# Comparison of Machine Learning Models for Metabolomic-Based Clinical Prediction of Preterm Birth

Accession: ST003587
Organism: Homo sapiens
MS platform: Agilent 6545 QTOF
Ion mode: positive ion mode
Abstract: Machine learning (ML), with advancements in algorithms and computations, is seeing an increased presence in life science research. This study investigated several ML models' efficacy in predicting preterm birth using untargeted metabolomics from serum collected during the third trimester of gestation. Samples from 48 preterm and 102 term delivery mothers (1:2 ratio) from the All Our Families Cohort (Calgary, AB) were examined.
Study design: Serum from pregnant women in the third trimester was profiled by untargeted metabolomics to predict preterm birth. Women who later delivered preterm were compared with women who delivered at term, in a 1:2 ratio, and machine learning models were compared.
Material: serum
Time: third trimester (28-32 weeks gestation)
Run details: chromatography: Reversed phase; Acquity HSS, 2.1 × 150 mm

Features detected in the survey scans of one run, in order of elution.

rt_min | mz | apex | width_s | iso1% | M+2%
4.63 | 642.391 | 7.0e2 | 12 | - | -
4.64 | 150.089 | 4.8e3 | 4 | 6 | -
4.64 | 239.088 | 4.6e3 | 4 | 11 | -
4.64 | 174.091 | 3.6e3 | 3 | 22 | -
4.64 | 239.070 | 3.3e3 | 4 | - | -
4.64 | 211.142 | 1.4e3 | 3 | - | -
4.64 | 251.146 | 8.0e2 | 3 | - | -
4.64 | 138.062 | 1.3e3 | 5 | - | -
4.64 | 451.249 | 9.5e2 | 4 | - | -
4.64 | 144.549 | 9.4e2 | 6 | - | -
4.64 | 143.060 | 6.7e2 | 3 | - | -
4.65 | 139.075 | 1.3e3 | 5 | - | -
4.65 | 97.065 | 8.8e2 | 8 | - | -
4.65 | 203.044 | 1.8e3 | 3 | - | -
4.66 | 221.078 | 2.4e3 | 4 | - | -
4.66 | 192.101 | 1.7e3 | 3 | - | -
4.66 | 469.276 | 1.1e3 | 6 | 40 | -
4.66 | 672.879 | 1.0e3 | 14 | 38 | -
4.66 | 137.096 | 9.8e2 | 6 | - | -
4.66 | 135.080 | 7.2e2 | 5 | - | -
4.67 | 719.408 | 1.7e3 | 19 | - | -
4.67 | 641.891 | 7.9e2 | 11 | 43 | -
4.67 | 400.219 | 7.3e2 | 3 | - | -
4.68 | 663.874 | 1.1e3 | 15 | 103 | -
4.69 | 183.062 | 1.9e3 | 4 | - | -
4.69 | 673.380 | 8.6e2 | 15 | - | -
4.69 | 205.044 | 7.0e2 | 3 | - | -
4.69 | 207.098 | 4.7e3 | 4 | 9 | -
4.69 | 622.355 | 8.4e2 | 21 | 62 | -
4.69 | 697.424 | 7.4e2 | 14 | 71 | -
4.70 | 233.114 | 9.3e2 | 3 | - | -
4.70 | 169.086 | 1.2e3 | 4 | - | -
4.70 | 699.440 | 1.2e3 | 12 | 36 | -
4.70 | 291.080 | 7.2e2 | 4 | - | -
4.71 | 471.736 | 4.5e3 | 3 | 41 | -
4.71 | 728.413 | 1.4e3 | 10 | 37 | -
4.71 | 350.224 | 1.3e3 | 13 | - | -
4.71 | 719.909 | 1.0e3 | 10 | 80 | -
4.71 | 261.156 | 9.1e2 | 3 | - | -
4.71 | 531.801 | 6.1e2 | 13 | - | -
4.71 | 386.203 | 4.0e3 | 3 | 20 | -
4.71 | 163.549 | 2.4e3 | 4 | - | -
4.71 | 257.135 | 1.8e3 | 4 | - | -
4.71 | 211.131 | 1.4e3 | 4 | - | -
4.71 | 143.118 | 9.7e2 | 3 | - | -
4.71 | 671.875 | 7.4e2 | 17 | 67 | -
4.71 | 784.950 | 6.8e2 | 10 | 53 | -
4.71 | 289.101 | 6.4e2 | 3 | - | -
4.72 | 569.313 | 3.3e3 | 3 | 23 | -
4.72 | 211.057 | 1.2e3 | 4 | - | -
4.72 | 143.036 | 1.0e3 | 3 | - | -
4.72 | 250.143 | 9.5e2 | 4 | - | -
4.72 | 727.409 | 8.5e2 | 12 | 76 | -
4.72 | 223.110 | 8.3e2 | 3 | - | -
4.72 | 750.425 | 7.6e2 | 18 | 70 | -
4.72 | 301.161 | 6.6e2 | 9 | - | -
4.72 | 559.263 | 6.4e2 | 2 | - | -
4.72 | 467.263 | 6.3e2 | 2 | - | -
4.72 | 103.054 | 2.6e3 | 3 | - | -
4.72 | 774.942 | 1.3e3 | 9 | 114 | -
4.72 | 283.114 | 1.0e3 | 7 | - | -
4.72 | 805.960 | 6.6e2 | 12 | 98 | -
4.72 | 268.151 | 6.6e2 | 4 | - | -
4.72 | 357.117 | 6.3e2 | 3 | - | -
4.73 | 728.915 | 1.2e3 | 9 | - | -
4.73 | 782.943 | 9.5e2 | 11 | 79 | -
4.73 | 904.467 | 8.5e2 | 5 | - | -
4.73 | 735.921 | 6.7e2 | 8 | - | -
4.73 | 736.441 | 1.9e3 | 18 | - | -
4.73 | 265.120 | 9.4e2 | 3 | - | -
4.75 | 830.476 | 1.6e3 | 12 | - | -
4.75 | 414.234 | 1.2e3 | 21 | - | -
4.75 | 219.099 | 7.0e2 | 7 | - | -
4.75 | 608.756 | 2.0e3 | 3 | 60 | -
4.75 | 921.429 | 1.9e3 | 3 | - | -
4.75 | 783.946 | 1.5e3 | 9 | 76 | -
4.75 | 461.217 | 1.5e3 | 4 | 46 | -
4.75 | 411.495 | 1.3e3 | 3 | 46 | -
4.75 | 839.982 | 1.1e3 | 11 | - | -
4.75 | 216.099 | 1.0e3 | 3 | - | -
4.75 | 642.870 | 6.3e2 | 13 | 106 | -
4.75 | 480.191 | 6.3e2 | 4 | 55 | -
4.75 | 320.463 | 6.1e2 | 3 | 47 | -
4.76 | 597.765 | 2.0e3 | 3 | 69 | -
4.76 | 587.335 | 7.4e2 | 10 | - | -
4.76 | 726.414 | 6.9e2 | 14 | - | -
4.76 | 616.738 | 6.8e2 | 4 | - | -
4.76 | 677.397 | 2.8e3 | 12 | 42 | -
4.76 | 238.143 | 1.1e3 | 4 | - | -
4.76 | 592.344 | 1.1e3 | 7 | 48 | -
4.76 | 838.479 | 9.0e2 | 14 | - | -
4.76 | 343.135 | 7.6e2 | 4 | - | -
4.77 | 383.130 | 3.3e3 | 4 | 16 | -
4.77 | 253.140 | 1.7e3 | 8 | - | -
4.77 | 363.477 | 1.4e3 | 4 | 53 | -
4.77 | 525.739 | 2.7e3 | 3 | 53 | -
4.77 | 536.730 | 1.0e3 | 3 | 58 | -
4.77 | 544.712 | 9.9e2 | 3 | 59 | -
4.77 | 917.527 | 6.5e2 | 16 | - | -
4.78 | 554.249 | 2.5e3 | 3 | 51 | -
4.78 | 839.481 | 1.3e3 | 11 | 55 | -
4.78 | 391.192 | 1.1e3 | 7 | - | -
4.78 | 573.222 | 9.9e2 | 3 | 61 | -
4.78 | 416.749 | 6.7e2 | 11 | - | -
4.78 | 838.977 | 6.2e2 | 11 | - | -
4.78 | 239.088 | 3.3e3 | 3 | 15 | -
4.78 | 382.485 | 1.5e3 | 4 | 67 | -
4.78 | 895.015 | 1.2e3 | 12 | 94 | -
4.78 | 231.099 | 9.9e2 | 8 | - | -
4.78 | 792.199 | 9.2e2 | 4 | - | -
4.78 | 733.423 | 6.8e2 | 24 | - | -
4.78 | 126.593 | 6.5e2 | 4 | - | -
4.79 | 251.174 | 3.5e3 | 3 | 16 | -
4.79 | 209.114 | 3.4e3 | 8 | 13 | -
4.79 | 255.120 | 3.3e3 | 4 | 13 | -
4.79 | 121.086 | 1.5e3 | 7 | - | -
4.79 | 261.067 | 6.0e2 | 4 | - | -
4.80 | 126.091 | 4.5e3 | 3 | - | -
4.80 | 684.852 | 2.6e3 | 5 | 33 | -
4.80 | 830.977 | 1.2e3 | 11 | 78 | -
4.80 | 791.997 | 1.1e3 | 3 | - | -
4.80 | 690.597 | 6.8e2 | 3 | - | -
4.80 | 449.837 | 6.6e2 | 4 | 68 | -
4.80 | 698.904 | 6.1e2 | 13 | - | -
4.80 | 685.102 | 4.8e3 | 3 | 7 | -
4.80 | 685.353 | 3.6e3 | 4 | - | -
4.80 | 685.603 | 2.0e3 | 3 | - | -
4.80 | 886.010 | 9.4e2 | 12 | 75 | -
4.80 | 791.797 | 8.0e2 | 5 | - | -
4.80 | 912.798 | 7.8e2 | 4 | 186 | -
4.80 | 896.017 | 7.1e2 | 11 | - | -
4.80 | 273.159 | 6.4e2 | 4 | - | -
4.81 | 666.269 | 1.6e3 | 3 | 63 | -
4.81 | 345.150 | 1.3e3 | 4 | - | -
4.81 | 405.758 | 1.2e3 | 12 | 54 | -
4.81 | 655.278 | 1.2e3 | 3 | 74 | -
4.81 | 459.244 | 1.1e3 | 3 | 49 | -
4.81 | 211.141 | 7.1e2 | 4 | - | -
4.81 | 161.057 | 2.7e3 | 3 | - | -
4.81 | 864.407 | 2.5e3 | 3 | 38 | -
4.81 | 432.707 | 1.0e3 | 3 | 62 | -
4.81 | 698.404 | 7.9e2 | 13 | - | -
4.81 | 301.456 | 6.5e2 | 4 | - | -
4.82 | 251.124 | 5.0e3 | 10 | - | -
4.82 | 306.205 | 2.2e3 | 3 | 17 | -
4.82 | 127.074 | 1.2e3 | 5 | - | -
4.82 | 260.139 | 7.6e2 | 3 | - | -
4.82 | 451.680 | 7.1e2 | 3 | - | -
4.82 | 656.135 | 6.1e2 | 6 | - | -
4.82 | 165.088 | 4.3e3 | 3 | 8 | -
4.82 | 676.669 | 2.4e3 | 4 | 139 | -
4.82 | 655.734 | 1.8e3 | 7 | - | -
4.82 | 197.078 | 1.7e3 | 3 | - | -
4.82 | 538.808 | 1.4e3 | 16 | - | -
4.82 | 580.345 | 1.3e3 | 8 | 46 | -
4.82 | 886.512 | 1.2e3 | 13 | 50 | -
4.82 | 941.544 | 1.0e3 | 15 | - | -
4.82 | 818.915 | 6.3e2 | 5 | 77 | -
4.83 | 613.338 | 1.5e3 | 3 | 26 | -
4.83 | 318.164 | 1.1e3 | 3 | - | -
4.83 | 950.548 | 1.1e3 | 11 | 91 | -
4.83 | 655.334 | 1.0e3 | 6 | 33 | -
4.83 | 902.523 | 6.5e2 | 19 | 45 | -
4.83 | 753.939 | 6.5e2 | 12 | 115 | -
4.83 | 894.013 | 6.5e2 | 13 | 104 | -
4.83 | 249.109 | 4.9e3 | 4 | 12 | -
4.83 | 655.935 | 1.1e3 | 6 | - | -
4.83 | 197.116 | 9.3e2 | 5 | - | -
4.84 | 421.239 | 4.1e3 | 5 | 17 | -
4.84 | 655.534 | 1.7e3 | 6 | - | -
4.84 | 123.080 | 1.6e3 | 5 | - | -
4.84 | 215.125 | 1.3e3 | 4 | - | -
4.84 | 819.165 | 9.9e2 | 7 | 67 | -
4.84 | 516.826 | 8.7e2 | 14 | - | -
4.84 | 949.548 | 7.5e2 | 19 | - | -
4.84 | 109.101 | 7.3e2 | 9 | - | -
4.85 | 957.573 | 2.7e3 | 16 | 50 | -
4.85 | 788.465 | 1.9e3 | 15 | - | -
4.85 | 819.416 | 1.0e3 | 7 | - | -
4.85 | 95.086 | 9.5e2 | 6 | - | -
4.85 | 224.126 | 9.0e2 | 3 | - | -
4.85 | 455.261 | 7.4e2 | 3 | - | -
4.85 | 837.482 | 6.4e2 | 17 | - | -
4.85 | 297.180 | 1.9e3 | 4 | - | -
4.85 | 191.067 | 1.4e3 | 4 | - | -
4.86 | 247.054 | 1.5e3 | 8 | - | -
4.86 | 461.292 | 1.1e3 | 13 | 55 | -
4.86 | 483.274 | 1.1e3 | 11 | 66 | -
4.86 | 942.046 | 9.2e2 | 11 | 90 | -
4.86 | 997.078 | 6.3e2 | 12 | 154 | -
4.86 | 157.085 | 1.2e3 | 6 | - | -
4.86 | 789.463 | 1.0e3 | 18 | - | -
4.86 | 472.283 | 7.3e2 | 16 | 58 | -
4.86 | 355.210 | 6.8e2 | 3 | - | -
4.86 | 951.552 | 6.4e2 | 14 | - | -
4.86 | 137.059 | 6.0e2 | 5 | - | -
4.87 | 207.098 | 3.7e3 | 4 | 10 | -
4.87 | 201.112 | 8.6e2 | 8 | - | -
4.87 | 98.044 | 8.0e2 | 3 | - | -
4.87 | 846.506 | 3.5e3 | 18 | 41 | -
4.87 | 809.472 | 8.4e2 | 13 | 73 | -
4.87 | 141.536 | 7.3e2 | 5 | - | -
4.87 | 271.060 | 6.9e2 | 3 | - | -
4.88 | 229.105 | 4.7e3 | 6 | 11 | -
4.88 | 172.133 | 1.2e3 | 8 | - | -
4.88 | 195.118 | 8.9e2 | 8 | - | -
4.88 | 372.224 | 1.5e3 | 3 | 18 | -
4.88 | 317.156 | 1.3e3 | 9 | - | -
4.88 | 212.125 | 9.2e2 | 8 | - | -
4.89 | 352.164 | 4.7e3 | 3 | 19 | -
4.89 | 703.413 | 9.9e2 | 12 | - | -
4.89 | 315.138 | 7.9e2 | 3 | - | -
4.89 | 583.350 | 6.3e2 | 14 | - | -
4.89 | 181.084 | 5.0e3 | 7 | 19 | -
4.89 | 140.107 | 9.5e2 | 3 | - | -
4.90 | 539.312 | 1.1e3 | 14 | - | -
4.90 | 162.089 | 6.3e2 | 4 | - | -
4.91 | 594.343 | 1.5e3 | 16 | 57 | -
4.91 | 650.380 | 1.2e3 | 16 | - | -
4.91 | 167.106 | 9.2e2 | 5 | - | -
4.91 | 527.817 | 6.5e2 | 16 | - | -
4.91 | 837.985 | 6.3e2 | 17 | - | -
4.91 | 865.506 | 6.8e2 | 12 | - | -
4.92 | 483.290 | 1.4e3 | 2 | 28 | -
4.92 | 899.533 | 1.1e3 | 17 | 73 | -
4.92 | 268.151 | 2.1e3 | 4 | - | -
4.93 | 649.876 | 1.4e3 | 14 | - | -
4.93 | 340.177 | 1.1e3 | 4 | - | -
4.93 | 182.190 | 1.1e3 | 3 | - | -
4.93 | 657.374 | 6.8e2 | 5 | - | -
4.93 | 297.093 | 6.6e2 | 3 | - | -
4.93 | 217.154 | 2.7e3 | 4 | 14 | -
4.93 | 199.094 | 2.5e3 | 3 | - | -
4.93 | 486.189 | 9.0e2 | 3 | 46 | -
4.93 | 971.371 | 7.6e2 | 3 | 51 | -
4.93 | 345.187 | 6.9e2 | 7 | - | -
4.94 | 706.414 | 9.0e2 | 13 | - | -
4.94 | 886.426 | 6.6e2 | 4 | 92 | -
4.94 | 761.947 | 6.6e2 | 15 | - | -
4.94 | 435.217 | 7.2e2 | 7 | - | -
4.94 | 865.005 | 6.5e2 | 13 | 64 | -
4.95 | 383.195 | 8.4e2 | 4 | - | -
4.96 | 178.086 | 8.1e2 | 3 | - | -
4.96 | 238.143 | 7.5e2 | 3 | - | -
4.96 | 802.478 | 7.1e2 | 18 | 73 | -
4.97 | 109.064 | 3.1e3 | 4 | 9 | -
4.97 | 169.086 | 2.7e3 | 4 | 10 | -
4.97 | 124.533 | 1.2e3 | 3 | - | -
4.97 | 636.371 | 8.2e2 | 18 | - | -
4.97 | 572.359 | 7.3e2 | 17 | 77 | -
4.97 | 140.596 | 6.4e2 | 4 | - | -
4.97 | 279.181 | 4.3e3 | 3 | 13 | -
4.97 | 140.094 | 2.9e3 | 3 | - | -
4.97 | 210.110 | 9.7e2 | 4 | - | -
4.97 | 814.481 | 7.4e2 | 15 | 64 | -
4.98 | 213.146 | 1.4e3 | 3 | - | -
4.98 | 183.101 | 7.3e2 | 5 | - | -
4.98 | 465.265 | 2.3e3 | 6 | - | -
4.98 | 742.301 | 8.9e2 | 3 | 39 | -
4.98 | 920.539 | 6.5e2 | 13 | - | -
4.99 | 705.912 | 1.2e3 | 14 | - | -
4.99 | 165.089 | 9.8e2 | 8 | - | -
4.99 | 817.481 | 9.2e2 | 17 | - | -
5.00 | 179.064 | 3.3e3 | 4 | 12 | -
5.01 | 231.122 | 1.8e3 | 3 | 18 | -
5.01 | 760.944 | 1.3e3 | 15 | 116 | -
5.01 | 281.098 | 1.0e3 | 7 | - | -
5.01 | 627.893 | 6.9e2 | 14 | - | -
5.01 | 976.572 | 6.0e2 | 13 | - | -
5.01 | 207.098 | 3.2e3 | 6 | 13 | -
5.01 | 705.412 | 1.6e3 | 16 | - | -
5.01 | 816.980 | 1.4e3 | 15 | 31 | -
5.01 | 164.557 | 1.1e3 | 3 | - | -
5.01 | 196.094 | 8.9e2 | 4 | - | -
5.02 | 175.073 | 1.7e3 | 3 | - | -
5.02 | 362.189 | 1.3e3 | 3 | 27 | -
5.02 | 213.110 | 1.2e3 | 4 | - | -
5.02 | 691.412 | 7.7e2 | 21 | - | -
5.02 | 372.224 | 9.8e2 | 3 | - | -
5.02 | 823.485 | 6.4e2 | 15 | - | -
5.03 | 928.048 | 1.3e3 | 13 | - | -
5.04 | 747.438 | 6.5e2 | 19 | - | -
5.04 | 111.080 | 3.5e3 | 4 | 10 | -
5.04 | 816.480 | 1.7e3 | 14 | - | -
5.04 | 171.102 | 7.5e2 | 8 | - | -
5.05 | 235.094 | 4.9e3 | 4 | 13 | -
5.05 | 181.084 | 1.4e3 | 4 | - | -
5.05 | 872.012 | 1.4e3 | 14 | 113 | -
5.06 | 153.090 | 1.7e3 | 9 | - | -
5.06 | 361.182 | 1.5e3 | 8 | - | -
5.06 | 114.091 | 1.3e3 | 4 | - | -
5.06 | 125.541 | 8.1e2 | 3 | - | -
5.07 | 928.549 | 9.8e2 | 14 | - | -
5.07 | 219.098 | 1.9e3 | 4 | - | -
5.07 | 984.083 | 8.2e2 | 13 | 68 | -
5.08 | 199.094 | 4.7e3 | 3 | 11 | -
5.08 | 983.583 | 1.4e3 | 14 | - | -
5.08 | 401.176 | 1.7e3 | 4 | 23 | -
5.08 | 359.166 | 7.1e2 | 5 | - | -
5.09 | 124.557 | 3.0e3 | 7 | - | -
5.09 | 251.184 | 3.7e3 | 6 | 13 | -
5.09 | 177.088 | 2.7e3 | 3 | 11 | -
5.09 | 509.291 | 1.2e3 | 6 | 29 | -
5.10 | 927.548 | 1.4e3 | 14 | - | -
5.10 | 335.136 | 2.4e3 | 5 | 14 | -
5.10 | 150.089 | 1.9e3 | 12 | - | -
5.10 | 384.203 | 7.4e2 | 3 | - | -
5.11 | 145.070 | 2.3e3 | 5 | - | -
5.11 | 212.059 | 2.1e3 | 7 | - | -
5.11 | 104.044 | 1.6e3 | 7 | - | -
5.11 | 213.146 | 1.4e3 | 4 | - | -
5.11 | 167.594 | 9.5e2 | 4 | - | -
5.12 | 983.080 | 1.2e3 | 12 | - | -
5.12 | 389.213 | 6.1e2 | 7 | - | -
5.12 | 267.994 | 7.8e2 | 8 | - | -
5.13 | 287.145 | 1.6e3 | 21 | - | -
5.14 | 232.985 | 2.2e3 | 8 | - | -
5.14 | 594.360 | 8.2e2 | 4 | - | -
5.14 | 483.292 | 8.7e2 | 4 | - | -
5.15 | 125.096 | 6.4e2 | 5 | - | -
5.16 | 109.101 | 7.4e2 | 4 | - | -
5.17 | 157.133 | 1.1e3 | 3 | - | -
5.17 | 167.070 | 6.8e2 | 4 | - | -
5.18 | 247.093 | 1.2e3 | 7 | - | -
5.19 | 291.111 | 3.3e3 | 11 | 13 | -
5.19 | 313.125 | 2.8e3 | 4 | 14 | -
5.19 | 131.085 | 1.0e3 | 4 | - | -
5.19 | 406.215 | 8.0e2 | 4 | 41 | -
5.20 | 240.120 | 3.7e3 | 3 | - | -
5.20 | 224.126 | 7.7e2 | 4 | - | -
5.20 | 164.104 | 3.3e3 | 4 | 9 | -
5.20 | 405.208 | 1.3e3 | 8 | - | -
5.20 | 553.317 | 7.7e2 | 5 | - | -
5.21 | 267.156 | 2.4e3 | 3 | 13 | -
5.22 | 263.124 | 1.4e3 | 4 | - | -
5.22 | 188.083 | 8.3e2 | 3 | - | -
5.23 | 107.512 | 7.0e2 | 3 | - | -
5.23 | 135.044 | 1.3e3 | 4 | - | -
5.23 | 167.106 | 9.2e2 | 4 | - | -
5.23 | 194.117 | 7.1e2 | 4 | - | -
5.24 | 255.120 | 3.1e3 | 7 | 14 | -
5.24 | 207.158 | 2.7e3 | 11 | - | -
5.24 | 123.057 | 2.1e3 | 9 | - | -
5.24 | 403.192 | 1.2e3 | 3 | - | -
5.24 | 208.130 | 8.0e2 | 7 | - | -
5.24 | 131.107 | 7.2e2 | 8 | - | -
5.25 | 217.106 | 2.0e3 | 4 | - | -
5.25 | 173.080 | 6.7e2 | 5 | - | -
5.26 | 671.327 | 9.9e2 | 4 | 62 | -
5.26 | 725.743 | 7.2e2 | 3 | 59 | -
5.27 | 130.123 | 4.2e3 | 3 | 8 | -
5.27 | 728.748 | 1.1e3 | 4 | 66 | -
5.27 | 731.757 | 9.1e2 | 4 | 72 | -
5.28 | 670.994 | 7.9e2 | 4 | - | -
5.28 | 283.114 | 1.5e3 | 6 | - | -
5.29 | 386.240 | 9.1e2 | 5 | - | -
5.29 | 321.130 | 3.7e3 | 7 | 15 | -
5.29 | 295.150 | 1.9e3 | 12 | - | -
5.29 | 497.308 | 6.6e2 | 7 | - | -
5.30 | 227.088 | 1.3e3 | 4 | - | -
5.30 | 299.145 | 9.0e2 | 9 | - | -
5.31 | 429.171 | 4.9e3 | 6 | 16 | -
5.31 | 353.119 | 2.4e3 | 4 | 17 | -
5.31 | 383.202 | 1.2e3 | 4 | - | -
5.33 | 327.140 | 2.2e3 | 3 | 16 | -
5.33 | 449.233 | 1.1e3 | 7 | - | -
5.33 | 479.281 | 4.5e3 | 7 | - | -
5.35 | 223.093 | 2.6e3 | 8 | 15 | -
5.35 | 149.045 | 1.7e3 | 3 | - | -
5.35 | 231.022 | 1.3e3 | 3 | - | -
5.35 | 480.284 | 8.3e2 | 7 | - | -
5.36 | 245.114 | 9.8e2 | 5 | - | -
5.36 | 171.049 | 7.0e2 | 3 | - | -
5.37 | 265.104 | 1.1e3 | 7 | - | -
5.38 | 243.119 | 1.9e3 | 4 | - | -
5.39 | 209.048 | 1.6e3 | 9 | - | -
5.39 | 163.073 | 7.8e2 | 3 | - | -
5.39 | 447.218 | 1.4e3 | 3 | - | -
5.39 | 362.221 | 1.2e3 | 10 | - | -
5.40 | 215.065 | 3.2e3 | 10 | 9 | -
5.40 | 153.090 | 1.6e3 | 11 | - | -
5.40 | 167.038 | 6.9e2 | 10 | - | -
5.41 | 125.541 | 1.7e3 | 12 | - | -
5.42 | 197.117 | 1.5e3 | 4 | - | -
5.42 | 331.171 | 7.7e2 | 12 | - | -
5.43 | 213.120 | 8.2e2 | 3 | - | -
5.43 | 523.307 | 2.9e3 | 7 | 20 | -
5.43 | 197.078 | 1.1e3 | 4 | - | -
5.43 | 641.731 | 6.3e2 | 3 | 71 | -
5.44 | 237.109 | 5.0e3 | 5 | 12 | -
5.44 | 638.723 | 4.0e3 | 4 | 58 | -
5.44 | 619.750 | 3.8e3 | 4 | 64 | -
5.44 | 630.740 | 1.9e3 | 4 | 67 | -
5.44 | 649.714 | 6.3e2 | 3 | 71 | -
5.44 | 183.101 | 6.3e2 | 4 | - | -
5.45 | 247.087 | 1.1e3 | 4 | - | -
5.45 | 101.043 | 7.3e2 | 3 | - | -
5.45 | 163.133 | 3.3e3 | 3 | - | -
5.45 | 493.259 | 7.2e2 | 7 | - | -
5.45 | 107.070 | 6.5e2 | 4 | - | -
